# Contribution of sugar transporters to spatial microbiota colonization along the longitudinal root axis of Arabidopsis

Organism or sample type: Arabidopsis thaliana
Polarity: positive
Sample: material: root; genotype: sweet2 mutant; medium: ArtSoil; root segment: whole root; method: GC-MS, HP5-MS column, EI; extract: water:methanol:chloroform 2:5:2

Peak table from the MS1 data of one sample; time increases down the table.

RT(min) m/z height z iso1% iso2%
7.52 171.0 2.4e3 - - -
7.53 188.1 6.4e3 - - -
7.53 187.1 5.0e3 - - -
7.53 170.0 4.5e3 - - -
7.53 142.0 2.7e3 - - -
7.55 355.1 4.4e3 - - -
7.55 67.0 2.3e3 - - -
7.56 97.1 4.7e3 - - -
7.56 68.0 3.4e3 - - -
7.56 109.1 3.2e3 - - -
7.56 82.1 2.5e3 - - -
7.56 99.0 2.3e3 - - -
7.56 137.0 2.3e3 - - -
7.57 133.0 1.5e4 - - -
7.57 98.0 5.3e3 - - -
7.57 89.0 3.7e3 - - -
7.57 163.0 2.0e4 1 16 14
7.57 211.0 1.3e4 1 17 9
7.57 256.1 1.2e4 1 24 10
7.57 135.0 8.4e3 - - -
7.57 195.0 7.3e3 1 21 12
7.57 118.9 2.7e3 - - -
7.60 168.0 2.8e3 - - -
7.60 166.0 3.1e3 - - -
7.61 151.0 4.7e3 1 18 -
7.64 355.1 5.2e3 1 33 -
7.64 267.0 4.9e3 - - -
7.68 61.0 2.8e3 - - -
7.68 103.0 1.7e4 - - -
7.68 86.0 1.3e4 - - -
7.68 218.1 1.2e4 1 22 10
7.68 146.1 1.1e4 - - -
7.68 72.1 1.1e4 - - -
7.68 191.1 1.0e4 1 21 14
7.68 119.0 9.4e3 - - -
7.68 104.0 7.6e3 - - -
7.68 100.0 7.6e3 - - -
7.68 117.0 6.8e3 - - -
7.68 99.0 5.8e3 - - -
7.68 116.0 5.7e3 - - -
7.68 171.0 4.9e3 - - -
7.68 88.1 2.9e3 - - -
7.68 204.0 2.7e3 - - -
7.68 189.0 2.5e3 - - -
7.68 190.0 2.2e3 - - -
7.68 101.1 5.8e3 - - -
7.68 80.5 5.8e3 - - -
7.68 162.0 3.6e3 - - -
7.68 105.0 3.4e3 - - -
7.68 115.0 3.0e3 - - -
7.68 71.0 2.4e3 - - -
7.69 225.0 8.8e3 1 18 -
7.69 227.0 7.5e3 1 14 8
7.69 237.0 7.1e3 1 16 13
7.69 135.0 5.2e3 - - -
7.69 180.9 2.9e3 1 20 -
7.69 268.0 2.8e3 - - -
7.72 216.1 3.8e3 - - -
7.72 172.0 2.4e3 - - -
7.72 188.0 4.3e3 - - -
7.73 210.1 3.5e3 - - -
7.73 224.0 2.7e3 - - -
7.73 71.1 2.4e3 - - -
7.79 139.0 1.2e4 - - -
7.79 117.0 6.6e3 - - -
7.79 201.1 5.6e3 1 16 -
7.79 132.0 2.8e3 - - -
7.80 126.0 1.6e4 - - -
7.80 127.0 1.6e4 - - -
7.80 140.0 4.0e3 - - -
7.81 112.1 9.5e3 1 11 -
7.81 181.0 7.2e3 1 12 -
7.81 70.0 4.2e3 - - -
7.83 169.0 4.4e3 1 18 -
7.87 131.1 1.2e4 - - -
7.89 171.0 2.2e3 - - -
7.90 102.0 2.3e3 - - -
7.93 110.0 1.4e4 1 7 -
7.93 136.0 4.2e3 - - -
7.93 285.0 2.3e3 1 23 -
7.93 118.0 2.8e3 - - -
7.94 215.1 8.3e3 1 22 -
7.94 83.1 3.3e3 - - -
7.94 132.0 5.5e3 - - -
7.96 207.0 1.3e4 1 20 11
7.96 265.0 1.0e4 1 27 28
7.96 191.0 3.6e3 1 23 -
7.96 250.9 2.7e3 1 17 -
7.97 117.0 1.0e4 - - -
7.97 249.0 6.2e3 1 28 -
7.99 156.0 1.6e4 1 18 -
7.99 86.0 3.2e3 - - -
7.99 70.0 2.9e3 - - -
7.99 102.0 2.4e3 - - -
8.00 246.1 8.8e3 1 29 11
8.00 133.0 8.0e3 - - -
8.00 128.0 6.9e3 - - -
8.00 103.0 6.1e3 - - -
8.00 129.0 5.4e3 - - -
8.00 101.0 4.4e3 - - -
8.00 142.1 4.0e3 - - -
8.00 114.0 3.1e3 - - -
8.00 115.0 2.5e3 - - -
8.04 169.0 1.6e4 - - -
8.04 193.0 6.5e3 1 21 8
8.04 170.0 4.8e3 - - -
8.04 171.0 2.5e3 - - -
8.04 87.0 2.8e3 - - -
8.07 221.0 2.4e3 - - -
8.08 169.0 1.6e4 1 14 -
8.09 227.1 8.3e3 1 22 10
8.09 97.0 2.2e3 - - -
8.09 217.0 4.7e3 1 24 11
8.10 211.0 4.8e3 - - -
8.16 207.0 1.6e4 1 25 12
8.16 265.0 1.3e4 1 29 28
8.16 249.0 7.9e3 - - -
8.16 251.0 3.0e3 1 29 27
8.16 128.0 2.8e3 - - -
8.16 250.0 2.4e3 - - -
8.16 205.0 2.3e3 - - -
8.17 117.0 4.4e3 - - -
8.17 193.0 2.4e3 - - -
8.18 116.0 2.2e3 - - -
8.18 66.0 1.0e4 - - -
8.18 132.0 6.7e3 - - -
8.18 204.1 5.4e3 - - -
8.18 64.0 3.2e3 - - -
8.18 115.0 2.9e3 - - -
8.19 99.0 2.1e4 - - -
8.19 146.1 1.5e4 - - -
8.19 74.0 1.1e4 - - -
8.19 131.0 1.1e4 - - -
8.19 100.0 8.9e3 - - -
8.19 87.1 7.7e3 - - -
8.19 186.1 5.9e3 - - -
8.19 133.0 5.7e3 - - -
8.19 71.0 3.2e3 - - -
8.19 157.0 3.1e3 - - -
8.19 101.0 2.6e3 - - -
8.19 174.0 6.2e3 - - -
8.19 114.0 3.7e3 - - -
8.20 155.0 7.7e3 - - -
8.20 110.0 6.3e3 - - -
8.21 85.0 2.3e3 - - -
8.23 221.1 7.3e3 1 20 13
8.25 144.0 2.5e3 - - -
8.26 248.0 4.9e3 1 20 11
8.27 152.0 2.9e3 - - -
8.27 90.0 2.6e3 - - -
8.28 61.0 3.0e3 - - -
8.28 145.0 2.8e3 - - -
8.28 80.0 2.3e3 - - -
8.28 103.0 1.2e4 - - -
8.28 101.0 8.1e3 - - -
8.28 66.0 7.9e3 - - -
8.28 191.1 4.9e3 1 17 -
8.28 88.0 3.6e3 - - -
8.28 115.0 3.1e3 - - -
8.28 100.0 6.1e3 - - -
8.28 95.0 2.5e3 - - -
8.28 205.0 2.5e3 - - -
8.29 89.0 3.4e3 - - -
8.32 231.0 2.4e3 1 18 13
8.32 194.0 6.3e3 - - -
8.33 228.0 4.5e3 1 23 9
8.33 110.0 5.9e3 1 12 -
8.33 336.0 2.4e3 1 19 13
8.37 117.0 4.6e3 - - -
8.38 217.0 5.6e3 1 24 11
8.43 175.1 8.0e3 1 20 -
8.44 113.0 2.5e3 - - -
8.44 115.0 4.5e3 - - -
8.45 100.0 9.1e3 - - -
8.45 144.0 6.8e3 - - -
8.45 103.0 6.7e3 - - -
8.45 219.1 5.0e3 1 21 -
8.45 158.0 4.2e3 - - -
8.45 234.1 3.5e3 1 21 16
8.45 80.5 3.1e3 - - -
8.45 146.0 5.4e3 - - -
8.45 114.0 4.3e3 - - -
8.45 159.0 4.3e3 - - -
8.45 118.0 3.1e3 - - -
8.45 101.0 2.4e3 - - -
8.46 129.0 8.0e3 - - -
8.46 145.0 4.1e3 - - -
8.46 67.0 2.5e3 - - -
8.47 157.0 3.4e3 - - -
8.48 228.0 9.1e3 - - -
8.49 207.0 6.3e3 - - -
8.49 229.0 5.4e3 - - -
8.49 406.1 4.0e3 1 34 27
8.49 352.1 2.7e3 1 32 18
8.49 314.0 4.5e3 1 27 21
8.49 70.0 3.5e3 - - -
8.49 98.0 3.3e3 - - -
8.49 125.0 2.6e3 - - -
8.50 125.1 2.6e3 - - -
8.50 171.1 4.9e3 - - -
